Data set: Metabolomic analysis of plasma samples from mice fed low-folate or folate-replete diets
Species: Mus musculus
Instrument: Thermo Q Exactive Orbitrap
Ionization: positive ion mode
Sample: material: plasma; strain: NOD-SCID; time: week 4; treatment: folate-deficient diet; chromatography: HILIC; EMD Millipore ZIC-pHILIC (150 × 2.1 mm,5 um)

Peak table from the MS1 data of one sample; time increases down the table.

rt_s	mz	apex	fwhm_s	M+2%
128	887.562	1.9e5	19	-
128	282.287	1.8e5	13	-
129	231.143	3.4e5	10	-
129	195.138	2.4e5	9	-
129	284.186	2.3e5	7	-
129	102.091	2.3e5	5	-
129	516.300	2.2e5	8	-
129	480.278	2.0e5	7	-
129	362.254	2.0e5	13	-
129	249.185	1.9e5	11	-
129	189.149	1.4e5	31	-
130	149.132	4.8e5	6	-
130	252.158	4.1e5	8	-
130	167.143	3.9e5	6	-
130	147.117	3.8e5	9	-
130	200.164	3.6e5	6	-
130	288.180	3.5e5	10	-
130	274.165	2.7e5	8	-
130	174.149	2.4e5	8	-
130	177.127	2.3e5	15	-
130	355.260	2.3e5	7	-
130	185.117	2.0e5	12	-
130	290.232	2.0e5	11	-
130	207.138	1.8e5	17	-
130	223.169	1.7e5	11	-
130	593.333	1.3e5	8	-
131	286.201	4.9e5	8	-
131	242.175	4.8e5	6	-
131	236.164	4.8e5	3	-
131	288.217	4.7e5	3	-
131	426.321	4.7e5	6	-
131	151.112	4.6e5	12	-
131	118.065	3.9e5	9	-
131	165.127	3.7e5	6	-
131	327.228	3.7e5	8	-
131	116.071	3.6e5	7	-
131	192.160	3.5e5	6	-
131	270.170	3.5e5	5	-
131	209.117	3.2e5	7	-
131	123.117	3.1e5	7	-
131	193.122	2.9e5	21	-
131	128.107	2.8e5	9	-
131	245.138	2.5e5	7	-
131	125.096	2.3e5	23	-
131	358.259	2.2e5	6	-
131	179.143	2.1e5	14	-
131	911.477	1.9e5	11	-
131	156.102	1.9e5	18	-
131	246.134	1.9e5	13	-
131	816.699	1.7e5	32	-
131	905.593	1.6e5	24	-
131	272.150	1.6e5	34	-
131	191.107	1.5e5	8	-
132	172.097	3.2e5	25	-
132	167.107	2.6e5	62	-
132	168.066	2.4e5	14	-
132	176.092	2.2e5	8	-
132	153.091	2.1e5	11	-
132	213.113	2.0e5	14	-
132	788.670	1.9e5	28	-
134	412.209	4.7e5	8	-
134	212.084	4.6e5	6	-
134	237.196	3.4e5	30	-
134	231.124	2.8e5	33	-
134	828.550	2.3e5	26	-
134	106.086	2.1e5	11	-
134	240.084	1.8e5	6	-
135	120.081	4.5e5	19	-
135	602.348	1.9e5	15	-
135	758.496	1.7e5	27	-
135	190.098	1.5e5	11	-
135	80.049	9.9e4	15	-
136	232.154	3.3e5	36	-
136	142.123	2.4e5	35	-
137	208.097	3.0e5	18	-
137	166.086	2.4e5	23	-
137	160.133	1.8e5	11	-
137	394.189	1.8e5	9	-
137	856.579	1.7e5	12	-
137	836.544	1.6e5	30	-
137	212.179	1.4e5	8	-
137	864.575	1.3e5	35	-
137	430.380	1.3e5	47	-
137	206.140	1.2e5	19	-
137	770.566	9.4e4	7	-
137	279.134	9.1e4	19	-
138	212.149	2.5e5	13	-
138	184.061	2.1e5	13	-
138	807.633	1.1e5	6	-
138	422.184	9.2e4	13	-
140	166.123	2.8e5	25	-
140	176.128	2.0e5	12	-
140	729.589	1.3e5	29	-
140	284.286	1.2e5	9	-
140	338.341	8.6e4	5	-
141	203.147	1.1e5	29	-
142	121.101	2.5e5	46	-
142	251.150	2.2e5	14	-
142	799.667	9.6e4	37	-
143	212.104	3.8e5	36	-
143	174.113	2.5e5	34	-
143	212.014	2.0e5	48	-
143	169.086	9.6e4	50	-
143	115.075	8.2e4	14	-
144	187.144	1.6e5	13	-
144	173.081	1.4e5	56	-
144	87.287	9.4e4	13	-
144	97.040	9.4e4	13	-
144	167.034	9.0e4	8	-
144	371.101	8.8e4	5	-
144	136.076	8.0e4	14	-
144	768.552	7.9e4	18	-
145	139.112	3.2e5	49	-
145	212.175	1.7e5	15	-
145	212.011	1.2e5	8	-
145	169.122	9.7e4	12	-
145	86.096	8.2e4	13	-
145	857.584	6.9e4	11	-
147	338.341	9.4e4	56	-
148	175.148	1.0e5	23	-
148	271.166	1.0e5	8	-
148	210.113	8.6e4	13	-
148	235.118	8.5e4	22	-
148	227.128	7.6e4	7	-
149	181.026	3.4e5	12	-
149	146.118	2.2e5	18	-
149	87.175	1.7e5	8	-
149	169.097	1.3e5	23	-
149	759.629	7.7e4	24	-
149	111.080	7.4e4	16	-
149	163.112	6.4e4	20	-
149	71.085	6.3e4	12	-
150	816.642	1.2e5	23	-
150	829.554	1.1e5	24	-
151	135.107	7.9e4	10	-
153	138.091	4.7e5	13	-
153	797.587	1.0e5	17	-
153	543.327	9.4e4	6	-
154	243.149	7.6e4	10	-
154	283.165	7.0e4	7	-
155	168.102	6.2e4	20	-
156	162.076	2.1e5	38	-
156	84.620	9.8e4	5	-
156	296.258	7.7e4	6	-
156	144.102	7.4e4	12	-
156	598.317	6.1e4	10	-
156	97.065	5.9e4	10	-
156	783.610	5.5e4	10	-
157	244.191	2.5e5	11	-
157	283.175	1.1e5	16	-
157	89.729	1.0e5	11	-
157	152.071	8.7e4	82	-
157	98.984	8.5e4	8	-
157	141.091	7.5e4	20	-
157	198.185	7.1e4	17	-
157	87.287	7.1e4	20	-
157	136.087	6.7e4	8	-
157	396.168	6.6e4	10	-
157	877.803	6.3e4	20	-
159	116.016	1.2e5	54	-
159	179.064	7.2e4	13	-
159	820.620	6.8e4	12	-
159	839.632	6.7e4	11	-
160	251.037	4.3e5	11	-
160	250.988	1.2e5	161	-
160	202.169	1.2e5	8	-
161	76.039	2.0e5	22	-
161	84.620	9.4e4	12	-
161	268.064	8.1e4	7	-
161	192.138	7.3e4	26	-
162	173.129	1.3e5	13	-
162	177.055	8.3e4	16	-
162	124.039	7.7e4	14	-
162	112.076	7.7e4	32	-
162	87.623	7.6e4	23	-
162	195.102	6.9e4	18	-
163	132.102	2.1e5	18	-
163	74.060	1.9e5	191	-
163	91.054	1.7e5	31	-
163	87.175	1.2e5	22	-
163	86.096	7.3e4	6	-
163	232.118	6.0e4	7	-
165	158.045	2.1e5	32	-
165	139.075	1.3e5	10	-
165	251.047	9.0e4	73	-
165	401.247	8.8e4	132	-
165	769.591	8.7e4	11	-
165	736.575	7.7e4	11	-
165	257.165	7.2e4	31	-
165	172.170	7.0e4	16	-
165	193.095	5.7e4	8	-
166	113.071	2.0e5	207	-
166	137.082	1.7e5	13	-
166	122.071	1.5e5	25	-
166	81.045	1.3e5	42	-
166	136.086	1.1e5	38	-
166	84.056	9.0e4	14	-
166	187.097	6.7e4	32	-
166	127.075	5.3e4	6	-
167	172.153	1.3e5	363	-
